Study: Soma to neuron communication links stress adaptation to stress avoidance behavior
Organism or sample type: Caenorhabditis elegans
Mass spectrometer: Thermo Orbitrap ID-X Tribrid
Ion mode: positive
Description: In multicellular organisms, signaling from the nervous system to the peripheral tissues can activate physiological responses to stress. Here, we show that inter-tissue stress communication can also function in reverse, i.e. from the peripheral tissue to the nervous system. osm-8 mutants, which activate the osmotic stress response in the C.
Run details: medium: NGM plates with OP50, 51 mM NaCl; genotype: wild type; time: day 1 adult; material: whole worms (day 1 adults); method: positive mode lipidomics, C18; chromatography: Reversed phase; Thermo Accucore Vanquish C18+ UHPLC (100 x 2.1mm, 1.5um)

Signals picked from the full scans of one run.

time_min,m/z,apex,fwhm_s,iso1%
20.48,362.2536,1.9e5,225,-
20.51,734.7382,1.1e6,8,-
20.51,986.8136,5.3e5,23,70
20.51,887.7085,4.7e5,6,72
20.51,1030.8792,4.3e5,6,-
20.51,849.6932,3.6e5,11,53
20.51,492.3166,2.0e5,24,-
20.53,752.7482,1.1e6,6,49
20.53,682.6705,8.6e5,6,58
20.53,732.7224,5.0e5,6,-
20.53,823.6785,4.3e5,14,84
20.53,665.6443,3.3e5,8,-
20.53,767.7686,3.1e5,5,-
20.53,710.7021,2.8e5,8,-
20.53,1002.9037,2.3e5,26,-
20.53,976.8865,1.9e5,49,-
20.56,493.4079,8.6e5,47,24
20.56,570.4573,6.7e5,55,-
20.56,899.7095,4.4e5,17,-
20.56,488.3215,2.0e5,122,-
20.58,838.7849,1.8e6,6,67
20.58,765.5772,4.4e5,44,-
20.61,666.6389,5.8e5,6,-
20.61,667.6424,5.1e5,6,-
20.61,913.7242,4.5e5,9,-
20.61,811.6790,4.2e5,9,47
20.61,990.9028,2.1e5,14,-
20.61,557.4453,1.7e5,15,-
20.61,480.3164,1.6e5,64,-
20.63,734.7015,1.1e6,6,-
20.63,1005.8662,6.7e5,9,-
20.63,749.7142,5.3e5,9,-
20.63,837.6929,3.5e5,14,80
20.63,863.7080,3.3e5,8,-
20.63,875.7093,2.8e5,11,-
20.63,516.3532,2.1e5,14,-
20.63,1032.8935,2.0e5,17,-
20.63,1016.9197,1.5e5,26,-
20.66,1018.8784,1.5e6,6,47
20.68,976.8310,5.3e5,17,74
20.68,825.6937,4.5e5,8,44
20.68,436.2904,1.8e5,12,-
20.71,806.7951,1.6e6,6,56
20.71,750.7331,9.5e5,8,70
20.71,680.6545,9.4e5,6,-
20.71,824.7590,8.7e5,8,-
20.71,512.4154,4.1e5,95,-
20.71,504.3528,3.1e5,11,-
20.71,988.8306,3.1e5,8,-
20.74,851.7093,5.1e5,9,-
20.74,804.8158,3.7e5,8,-
20.74,702.5358,3.3e5,32,-
20.76,766.7636,4.9e5,5,-
20.84,903.7412,2.1e5,6,-
20.86,964.8318,1.4e6,11,83
20.86,1020.8949,1.3e6,6,55
20.86,867.8192,1.3e6,9,34
20.86,963.8195,1.2e6,8,-
20.86,682.6705,6.1e5,5,-
20.86,839.7094,4.2e5,11,-
20.86,549.4874,2.4e5,8,-
20.91,694.6704,8.4e5,11,49
20.91,764.7489,2.6e5,8,-
20.91,284.2948,2.2e5,20,-
20.94,856.8171,1.4e6,5,-
20.94,881.8328,1.1e6,15,33
20.94,895.8493,6.9e5,8,-
20.94,736.7179,5.2e5,11,-
20.94,853.7231,4.2e5,11,-
20.97,1008.8934,9.5e5,17,88
20.97,1022.9091,4.6e5,15,77
20.97,575.5031,2.4e5,17,-
20.99,778.7642,6.8e5,6,-
20.99,865.7255,3.9e5,14,69
20.99,615.4869,2.3e5,61,-
20.99,716.5516,1.9e5,89,-
21.02,879.7402,7.5e5,6,47
21.04,589.5187,2.5e5,14,-
21.07,889.7465,7.8e5,6,-
21.07,893.7557,5.4e5,9,-
21.09,863.8436,4.8e5,8,-
21.09,867.7398,4.3e5,12,44
21.12,1010.9093,1.0e6,15,58
21.12,968.8636,9.6e5,8,-
21.14,909.8652,7.7e5,9,28
21.14,967.8517,7.2e5,17,-
21.14,1024.9257,5.4e5,6,96
21.14,881.7564,4.0e5,6,74
21.14,870.7894,1.9e5,8,-
21.17,908.8057,2.6e5,9,-
21.17,909.8086,2.5e5,9,-
21.17,922.8220,2.4e5,11,-
21.19,952.8547,2.5e5,6,-
21.22,903.8787,6.1e5,6,-
21.22,907.7706,4.3e5,8,51
21.22,896.8052,3.7e5,9,46
21.27,910.8221,5.8e5,6,88
21.27,614.4835,4.9e5,310,-
21.27,672.5255,2.3e5,12,-
21.30,968.8634,1.3e6,14,84
